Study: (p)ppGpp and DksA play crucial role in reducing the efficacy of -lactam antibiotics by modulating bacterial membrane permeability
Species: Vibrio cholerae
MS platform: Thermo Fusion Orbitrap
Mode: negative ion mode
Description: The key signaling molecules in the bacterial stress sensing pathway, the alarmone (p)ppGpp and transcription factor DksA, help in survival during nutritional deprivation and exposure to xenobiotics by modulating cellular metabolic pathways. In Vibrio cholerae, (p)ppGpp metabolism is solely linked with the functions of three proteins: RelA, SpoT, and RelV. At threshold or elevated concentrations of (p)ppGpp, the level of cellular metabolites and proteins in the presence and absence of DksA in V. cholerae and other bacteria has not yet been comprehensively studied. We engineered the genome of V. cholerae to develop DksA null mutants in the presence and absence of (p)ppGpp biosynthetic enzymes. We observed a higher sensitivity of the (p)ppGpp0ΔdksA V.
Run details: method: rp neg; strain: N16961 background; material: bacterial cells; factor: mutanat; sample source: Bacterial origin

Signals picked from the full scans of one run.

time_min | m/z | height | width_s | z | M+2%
7.14 | 384.2507 | 2.8e4 | 7 | - | -
7.14 | 158.0821 | 1.5e4 | 37 | - | -
7.14 | 114.9896 | 9.1e3 | 11 | - | -
7.14 | 155.0712 | 6.0e3 | 181 | - | -
7.14 | 162.9398 | 5.2e3 | 191 | - | -
7.14 | 222.9498 | 3.6e3 | 23 | - | -
7.14 | 389.8926 | 3.6e3 | 12 | - | -
7.16 | 374.2218 | 1.9e4 | 7 | - | -
7.16 | 146.0457 | 3.5e3 | 25 | - | -
7.19 | 128.9594 | 3.0e4 | 307 | - | -
7.19 | 207.0122 | 2.7e4 | 11 | - | -
7.19 | 168.9893 | 2.6e4 | 96 | - | -
7.19 | 91.2349 | 7.4e3 | 27 | - | -
7.19 | 90.7729 | 6.9e3 | 43 | - | -
7.19 | 124.0402 | 3.9e3 | 25 | - | -
7.19 | 182.8966 | 3.1e3 | 12 | - | -
7.22 | 212.9792 | 1.2e4 | 103 | - | -
7.25 | 215.0925 | 4.8e3 | 9 | - | -
7.25 | 401.8527 | 4.5e3 | 28 | - | -
7.25 | 177.0404 | 4.1e3 | 16 | - | -
7.25 | 149.0030 | 4.0e3 | 14 | - | -
7.28 | 131.0712 | 3.6e4 | 11 | - | -
7.28 | 91.0144 | 1.4e4 | 30 | - | -
7.28 | 429.2358 | 1.1e4 | 9 | - | -
7.28 | 192.9589 | 7.1e3 | 120 | - | -
7.28 | 91.2349 | 6.2e3 | 16 | - | -
7.28 | 511.7925 | 4.1e3 | 149 | - | -
7.31 | 372.2142 | 2.4e4 | 5 | - | -
7.31 | 136.8630 | 4.6e3 | 37 | - | -
7.31 | 203.9368 | 4.2e3 | 39 | - | -
7.31 | 356.9244 | 3.4e3 | 27 | - | -
7.31 | 379.9223 | 3.0e3 | 14 | - | -
7.34 | 378.1672 | 1.7e4 | 11 | - | -
7.34 | 187.0612 | 6.3e3 | 7 | - | -
7.34 | 126.9791 | 5.6e3 | 11 | - | -
7.34 | 174.8289 | 5.3e3 | 19 | - | -
7.34 | 187.9344 | 4.6e3 | 28 | - | -
7.34 | 159.9818 | 4.1e3 | 30 | - | -
7.34 | 169.0869 | 3.5e3 | 25 | - | -
7.37 | 306.9243 | 4.4e3 | 76 | - | -
7.37 | 383.8654 | 3.9e3 | 18 | - | -
7.37 | 140.0352 | 3.1e3 | 11 | - | -
7.40 | 148.9701 | 2.1e4 | 284 | - | -
7.40 | 305.9268 | 3.3e3 | 18 | - | -
7.43 | 328.2244 | 1.6e4 | 12 | - | -
7.43 | 172.8301 | 1.4e4 | 202 | - | -
7.43 | 417.8996 | 5.0e3 | 18 | - | -
7.43 | 146.9437 | 4.3e3 | 78 | - | -
7.43 | 461.8813 | 3.2e3 | 14 | - | -
7.46 | 629.3158 | 2.7e4 | 5 | - | -
7.46 | 186.1136 | 1.7e4 | 7 | - | -
7.49 | 147.9628 | 1.3e4 | 271 | - | -
7.49 | 400.9096 | 6.3e3 | 85 | - | -
7.49 | 201.8893 | 5.4e3 | 167 | - | -
7.49 | 174.8283 | 3.9e3 | 12 | - | -
7.49 | 435.8942 | 3.8e3 | 19 | - | -
7.52 | 175.9594 | 1.4e4 | 188 | - | -
7.52 | 92.0076 | 1.0e4 | 131 | - | -
7.52 | 204.9567 | 9.9e3 | 120 | - | -
7.52 | 114.9896 | 8.9e3 | 18 | - | -
7.52 | 525.8671 | 4.0e3 | 21 | - | -
7.52 | 236.9266 | 3.7e3 | 25 | - | -
7.55 | 101.0242 | 3.1e4 | 135 | - | -
7.55 | 179.0349 | 9.2e3 | 23 | - | -
7.55 | 253.9189 | 4.2e3 | 9 | - | -
7.58 | 804.9039 | 2.6e4 | 5 | - | -
7.58 | 570.3147 | 1.8e4 | 7 | - | -
7.58 | 693.2601 | 1.5e4 | 5 | - | -
7.58 | 423.2616 | 1.3e4 | 7 | - | -
7.58 | 247.1189 | 1.1e4 | 9 | - | -
7.58 | 349.9123 | 5.8e3 | 113 | - | -
7.58 | 485.8872 | 4.5e3 | 96 | - | -
7.58 | 252.9942 | 4.1e3 | 14 | - | -
7.58 | 355.0037 | 3.6e3 | 28 | - | -
7.61 | 358.1986 | 3.5e4 | 9 | - | -
7.61 | 340.2244 | 1.7e4 | 7 | - | -
7.61 | 470.3352 | 6.2e3 | 9 | - | -
7.64 | 229.1559 | 3.7e4 | 9 | - | -
7.64 | 228.9941 | 1.3e4 | 53 | - | -
7.64 | 273.9959 | 5.0e3 | 14 | - | -
7.64 | 315.8777 | 4.9e3 | 99 | - | -
7.64 | 127.0011 | 4.3e3 | 32 | - | -
7.64 | 329.8491 | 3.3e3 | 19 | - | -
7.67 | 236.9794 | 5.9e3 | 19 | - | -
7.67 | 171.1026 | 5.6e3 | 108 | - | -
7.67 | 320.8864 | 4.2e3 | 19 | - | -
7.70 | 233.1548 | 1.2e4 | 282 | - | -
7.70 | 264.9917 | 7.8e3 | 27 | - | -
7.70 | 245.9844 | 6.5e3 | 41 | - | -
7.70 | 456.8618 | 4.9e3 | 30 | - | -
7.70 | 229.0105 | 4.6e3 | 19 | - | -
7.70 | 547.8569 | 4.5e3 | 30 | - | -
7.70 | 248.9994 | 3.9e3 | 14 | - | -
7.70 | 180.9916 | 3.6e3 | 14 | - | -
7.73 | 188.9980 | 1.2e4 | 73 | - | -
7.73 | 233.0030 | 7.5e3 | 51 | - | -
7.73 | 260.0046 | 7.0e3 | 67 | - | -
7.73 | 234.9119 | 7.0e3 | 37 | - | -
7.73 | 272.9122 | 5.3e3 | 62 | - | -
7.73 | 321.9045 | 4.3e3 | 19 | - | -
7.73 | 128.9495 | 3.8e3 | 14 | - | -
7.73 | 299.9310 | 3.5e3 | 11 | - | -
7.76 | 769.3855 | 3.7e4 | 5 | 2 | -
7.76 | 219.0307 | 9.7e3 | 11 | - | -
7.76 | 663.8489 | 8.6e3 | 18 | - | -
7.76 | 290.9712 | 6.9e3 | 19 | - | -
7.76 | 544.8621 | 4.8e3 | 46 | - | -
7.76 | 461.8816 | 4.6e3 | 12 | - | -
7.78 | 195.0638 | 1.5e4 | 7 | - | -
7.78 | 219.9516 | 6.3e3 | 232 | - | -
7.78 | 200.9979 | 5.1e3 | 87 | - | -
7.78 | 275.0160 | 4.8e3 | 25 | - | -
7.81 | 138.0195 | 2.3e4 | 11 | - | -
7.81 | 497.3348 | 2.0e4 | 7 | - | -
7.81 | 208.9366 | 2.0e4 | 209 | - | -
7.81 | 146.9874 | 7.0e3 | 43 | - | -
7.81 | 644.8514 | 3.8e3 | 21 | - | -
7.84 | 873.4218 | 3.4e4 | 5 | - | -
7.84 | 182.9886 | 3.2e4 | 66 | - | -
7.84 | 157.0869 | 1.1e4 | 27 | - | -
7.84 | 596.1655 | 6.0e3 | 21 | - | -
7.84 | 178.9937 | 5.1e3 | 66 | - | -
7.84 | 174.8288 | 5.1e3 | 28 | - | -
7.84 | 212.9982 | 4.9e3 | 18 | - | -
7.87 | 372.2143 | 2.0e4 | 11 | - | -
7.87 | 342.2400 | 1.5e4 | 18 | - | -
7.87 | 196.9843 | 1.2e4 | 51 | - | -
7.87 | 285.0006 | 9.8e3 | 53 | - | -
7.87 | 343.8939 | 6.1e3 | 41 | - | -
7.87 | 281.0056 | 5.2e3 | 19 | - | -
7.87 | 316.8748 | 5.0e3 | 60 | - | -
7.87 | 233.8611 | 4.9e3 | 27 | - | -
7.87 | 438.8740 | 4.5e3 | 32 | - | -
7.87 | 185.0031 | 4.0e3 | 19 | - | -
7.90 | 191.0137 | 9.1e3 | 87 | - | -
7.90 | 127.0763 | 8.6e3 | 16 | - | -
7.90 | 299.0162 | 6.2e3 | 73 | - | -
7.90 | 548.8738 | 5.2e3 | 131 | - | -
7.90 | 297.0006 | 4.5e3 | 27 | - | -
7.93 | 199.0000 | 1.5e4 | 27 | - | -
7.93 | 168.0301 | 1.1e4 | 16 | - | -
7.93 | 372.9017 | 8.2e3 | 58 | - | -
7.93 | 267.0100 | 7.0e3 | 51 | - | -
7.93 | 276.9240 | 6.4e3 | 154 | - | -
7.93 | 479.8692 | 6.1e3 | 96 | - | -
7.93 | 369.9024 | 5.2e3 | 28 | - | -
7.93 | 91.2348 | 5.0e3 | 14 | - | -
7.93 | 239.9875 | 5.0e3 | 30 | - | -
7.93 | 90.7732 | 4.8e3 | 14 | - | -
7.96 | 453.8675 | 7.7e3 | 87 | - | -
7.96 | 103.0035 | 5.1e3 | 7 | - | -
7.96 | 283.0213 | 4.7e3 | 23 | - | -
7.96 | 261.0000 | 4.6e3 | 18 | - | -
7.99 | 269.1033 | 2.3e4 | 9 | - | -
7.99 | 349.0131 | 1.4e4 | 71 | - | -
7.99 | 317.8925 | 7.6e3 | 92 | - | -
7.99 | 169.0081 | 5.7e3 | 28 | - | -
8.02 | 227.0926 | 7.8e3 | 7 | - | -
8.02 | 155.0097 | 7.7e3 | 69 | - | -
8.02 | 172.9579 | 6.7e3 | 122 | - | -
8.02 | 205.0294 | 6.5e3 | 55 | - | -
8.02 | 229.1083 | 6.3e3 | 12 | - | -
8.02 | 222.9836 | 5.3e3 | 27 | - | -
8.02 | 128.9495 | 4.5e3 | 25 | - | -
8.05 | 211.0000 | 2.4e4 | 67 | - | -
8.05 | 286.9963 | 2.2e4 | 71 | - | -
8.05 | 143.0712 | 1.2e4 | 195 | - | -
8.05 | 392.1831 | 1.1e4 | 16 | - | -
8.05 | 162.9987 | 1.0e4 | 62 | - | -
8.05 | 393.8940 | 7.7e3 | 80 | - | -
8.05 | 387.0099 | 7.0e3 | 43 | - | -
8.05 | 192.9588 | 6.6e3 | 21 | - | -
8.08 | 223.0200 | 1.9e4 | 57 | - | -
8.08 | 236.9793 | 1.8e4 | 18 | - | -
8.08 | 216.9930 | 1.6e4 | 19 | - | -
8.08 | 301.0120 | 1.5e4 | 89 | - | -
8.08 | 334.9975 | 1.5e4 | 64 | - | -
8.08 | 292.0064 | 1.2e4 | 64 | - | -
8.08 | 254.9899 | 1.0e4 | 57 | - | -
8.08 | 242.9898 | 9.7e3 | 51 | - | -
8.08 | 264.9346 | 7.2e3 | 142 | - | -
8.08 | 179.0349 | 6.1e3 | 16 | - | -
8.08 | 159.1026 | 4.7e3 | 7 | - | -
8.11 | 548.2002 | 2.2e4 | 7 | - | -
8.11 | 507.1862 | 1.7e4 | 7 | - | -
8.11 | 153.0556 | 1.6e4 | 7 | - | -
8.11 | 152.9968 | 1.5e4 | 16 | - | -
8.11 | 282.9410 | 1.1e4 | 121 | - | -
8.11 | 173.0031 | 1.1e4 | 30 | - | -
8.11 | 193.0093 | 1.0e4 | 37 | - | -
8.11 | 361.9696 | 7.8e3 | 19 | - | -
8.11 | 249.9050 | 5.8e3 | 103 | - | -
8.11 | 142.9960 | 5.3e3 | 27 | - | -
8.11 | 367.9187 | 5.3e3 | 110 | - | -
8.11 | 372.9943 | 4.6e3 | 18 | - | -
8.14 | 261.1345 | 3.7e4 | 11 | - | -
8.14 | 297.1345 | 2.0e4 | 11 | - | -
8.14 | 221.0043 | 1.3e4 | 66 | - | -
8.14 | 183.0050 | 1.3e4 | 7 | - | -
8.14 | 91.0123 | 1.3e4 | 35 | - | -
